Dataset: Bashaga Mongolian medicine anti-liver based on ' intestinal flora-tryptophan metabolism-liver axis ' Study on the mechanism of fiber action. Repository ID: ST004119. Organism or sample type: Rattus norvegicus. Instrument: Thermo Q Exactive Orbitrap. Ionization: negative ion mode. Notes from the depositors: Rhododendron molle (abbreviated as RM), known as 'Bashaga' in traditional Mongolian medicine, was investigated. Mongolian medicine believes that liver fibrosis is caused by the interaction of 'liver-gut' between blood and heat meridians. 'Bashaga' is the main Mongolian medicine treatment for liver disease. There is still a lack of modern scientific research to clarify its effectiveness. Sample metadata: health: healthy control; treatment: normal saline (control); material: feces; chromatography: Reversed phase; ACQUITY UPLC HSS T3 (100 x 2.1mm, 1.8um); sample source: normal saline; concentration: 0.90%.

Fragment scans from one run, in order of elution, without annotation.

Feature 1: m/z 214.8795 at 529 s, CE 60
"m/z","norm. int."
"61.987","89"
"99.924","18"
"116.927","11"
"122.893","97"
"125.872","14"
"144.008","100"

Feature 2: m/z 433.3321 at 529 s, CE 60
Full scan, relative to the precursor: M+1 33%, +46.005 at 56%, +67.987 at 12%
"m/z","norm. int."
"62.153","16"
"72.086","18"
"85.457","18"
"92.339","22"
"92.344","100"
"100.444","22"
"139.633","20"
"211.070","19"

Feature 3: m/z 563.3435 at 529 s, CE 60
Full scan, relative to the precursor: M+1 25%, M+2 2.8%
"m/z","norm. int."
"59.633","54"
"59.709","63"
"62.368","56"
"67.863","52"
"92.343","100"
"235.225","66"
"388.072","63"

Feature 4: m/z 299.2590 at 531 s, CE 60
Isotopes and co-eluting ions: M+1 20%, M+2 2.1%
"m/z","norm. int."
"67.633","12"
"70.538","15"
"87.497","17"
"89.396","18"
"115.983","16"
"141.131","17"
"299.258","100"

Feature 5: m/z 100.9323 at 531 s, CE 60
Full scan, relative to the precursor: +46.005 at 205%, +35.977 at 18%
"m/z","norm. int."
"99.924","100"
"100.925","8"
"100.932","7"
"100.960","3"

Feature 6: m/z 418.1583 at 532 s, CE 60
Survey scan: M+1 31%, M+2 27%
"m/z","norm. int."
"61.987","4"
"99.924","100"
"100.925","6"
"118.898","56"

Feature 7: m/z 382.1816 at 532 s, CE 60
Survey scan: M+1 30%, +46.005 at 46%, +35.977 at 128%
"m/z","norm. int."
"64.037","5"
"99.924","100"
"115.919","8"
"162.974","5"

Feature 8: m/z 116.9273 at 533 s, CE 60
"m/z","norm. int."
"99.924","100"
"100.924","13"
"116.927","12"

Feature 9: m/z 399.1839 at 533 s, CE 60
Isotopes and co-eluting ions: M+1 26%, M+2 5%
"m/z","norm. int."
"99.924","100"
"100.925","5"
"100.932","8"
"115.919","21"
"116.927","95"
"117.927","4"

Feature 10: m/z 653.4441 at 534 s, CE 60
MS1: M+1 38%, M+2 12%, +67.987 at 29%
"m/z","norm. int."
"146.053","90"
"287.178","81"
"288.331","86"
"313.987","91"
"518.825","100"
"567.336","91"

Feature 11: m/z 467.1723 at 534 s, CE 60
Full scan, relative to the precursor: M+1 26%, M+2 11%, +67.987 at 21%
"m/z","norm. int."
"61.987","40"
"78.958","73"
"99.925","100"
"109.103","19"
"116.927","17"
"219.937","18"
"226.932","20"

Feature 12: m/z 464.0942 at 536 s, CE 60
"m/z","norm. int."
"61.987","45"
"65.421","20"
"92.343","100"
"107.808","22"
"118.704","22"
"439.219","24"

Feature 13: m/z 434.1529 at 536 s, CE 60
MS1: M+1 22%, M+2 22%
"m/z","norm. int."
"54.825","16"
"67.717","17"
"92.344","100"
"114.811","18"
"125.124","16"
"142.907","18"
"158.994","16"
"193.584","17"
"290.538","17"

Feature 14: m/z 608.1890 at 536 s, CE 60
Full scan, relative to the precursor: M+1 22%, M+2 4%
"m/z","norm. int."
"93.937","15"
"127.869","100"
"129.866","16"
"159.859","21"
"309.911","15"

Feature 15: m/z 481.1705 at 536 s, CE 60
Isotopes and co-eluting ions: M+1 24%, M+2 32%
"m/z","norm. int."
"61.987","100"
"78.957","8"
"96.959","28"
"350.251","5"

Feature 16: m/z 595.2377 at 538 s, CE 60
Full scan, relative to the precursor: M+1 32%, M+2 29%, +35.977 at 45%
"m/z","norm. int."
"61.987","18"
"78.958","20"
"108.083","10"
"122.893","100"
"160.971","11"
"237.764","10"
"500.677","13"

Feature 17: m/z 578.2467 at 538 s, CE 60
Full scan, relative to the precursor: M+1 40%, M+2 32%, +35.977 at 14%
"m/z","norm. int."
"53.898","18"
"61.987","49"
"78.958","100"
"99.035","20"
"99.925","26"
"152.196","25"
"301.979","23"
"331.880","22"

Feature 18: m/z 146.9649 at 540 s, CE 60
"m/z","norm. int."
"61.987","100"

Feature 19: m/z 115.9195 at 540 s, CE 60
"m/z","norm. int."
"99.924","100"
"100.925","4"
"115.919","12"

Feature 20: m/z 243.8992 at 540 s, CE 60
"m/z","norm. int."
"61.987","100"

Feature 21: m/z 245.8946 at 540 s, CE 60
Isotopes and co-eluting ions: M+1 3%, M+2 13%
"m/z","norm. int."
"61.987","100"

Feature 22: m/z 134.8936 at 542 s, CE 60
"m/z","norm. int."
"99.924","100"
"100.925","9"
"134.893","39"

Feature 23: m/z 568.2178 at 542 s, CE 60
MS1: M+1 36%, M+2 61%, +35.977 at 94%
"m/z","norm. int."
"61.987","19"
"78.957","100"
"125.872","93"
"348.419","18"
"354.986","18"
"540.170","19"

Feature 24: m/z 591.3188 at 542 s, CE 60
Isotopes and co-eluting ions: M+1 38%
"m/z","norm. int."
"75.085","86"
"113.057","87"
"286.264","100"
"366.007","96"

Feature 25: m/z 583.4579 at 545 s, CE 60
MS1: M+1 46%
"m/z","norm. int."
"51.363","13"
"79.845","16"
"80.574","14"
"83.737","15"
"92.343","100"
"126.387","17"
"201.961","16"
"205.855","18"
"369.646","17"

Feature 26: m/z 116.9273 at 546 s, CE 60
"m/z","norm. int."
"99.924","100"
"100.925","12"
"116.927","13"

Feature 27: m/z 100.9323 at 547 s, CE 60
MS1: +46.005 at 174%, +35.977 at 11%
"m/z","norm. int."
"99.924","100"
"100.925","11"
"100.932","5"
"100.960","2"

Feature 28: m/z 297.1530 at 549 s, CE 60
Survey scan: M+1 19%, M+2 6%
"m/z","norm. int."
"79.956","5"
"119.049","24"
"183.011","100"

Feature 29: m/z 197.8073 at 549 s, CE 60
"m/z","norm. int."
"58.942","6"
"61.987","47"
"70.999","6"
"160.841","29"
"162.838","100"
"176.125","6"
"183.035","6"

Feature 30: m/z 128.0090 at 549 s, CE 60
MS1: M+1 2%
"m/z","norm. int."
"54.709","88"
"56.219","86"
"60.400","88"
"60.544","90"
"60.734","78"
"83.899","100"
"96.930","100"

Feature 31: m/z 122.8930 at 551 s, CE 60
"m/z","norm. int."
"55.490","19"
"62.094","25"
"65.660","19"
"92.339","38"
"92.344","100"
"109.342","23"

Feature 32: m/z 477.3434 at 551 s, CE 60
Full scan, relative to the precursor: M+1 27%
"m/z","norm. int."
"53.126","55"
"54.591","55"
"55.965","51"
"68.641","46"
"75.776","56"
"79.425","62"
"83.126","59"
"83.287","61"
"91.143","63"
"92.342","74"
"96.959","100"
"125.489","68"
"158.687","63"
"348.615","65"
"467.819","71"

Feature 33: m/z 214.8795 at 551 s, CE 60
"m/z","norm. int."
"60.049","7"
"61.987","43"
"80.870","8"
"99.924","35"
"116.928","12"
"122.893","18"
"126.880","9"
"144.008","100"
"182.098","10"

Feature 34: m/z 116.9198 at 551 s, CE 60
"m/z","norm. int."
"99.924","100"
"100.925","13"

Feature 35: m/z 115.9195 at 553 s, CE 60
"m/z","norm. int."
"99.924","100"
"100.925","4"
"115.919","12"

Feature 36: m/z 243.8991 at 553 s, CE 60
"m/z","norm. int."
"61.987","100"

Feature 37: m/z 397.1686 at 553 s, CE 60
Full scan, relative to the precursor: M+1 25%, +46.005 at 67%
"m/z","norm. int."
"68.938","4"
"99.924","95"
"100.924","5"
"100.932","5"
"115.919","13"
"116.927","100"
"147.176","6"
"172.923","5"
"270.890","5"
"316.351","5"

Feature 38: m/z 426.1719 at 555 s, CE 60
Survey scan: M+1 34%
"m/z","norm. int."
"63.648","11"
"66.963","12"
"67.519","11"
"86.521","15"
"90.626","12"
"92.343","69"
"99.924","100"
"125.433","14"
"162.192","17"
"194.599","13"
"236.547","14"
"245.327","13"

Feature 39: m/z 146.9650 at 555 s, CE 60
"m/z","norm. int."
"61.987","100"

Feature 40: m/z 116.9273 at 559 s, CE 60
"m/z","norm. int."
"99.924","100"
"100.925","12"
"116.927","12"
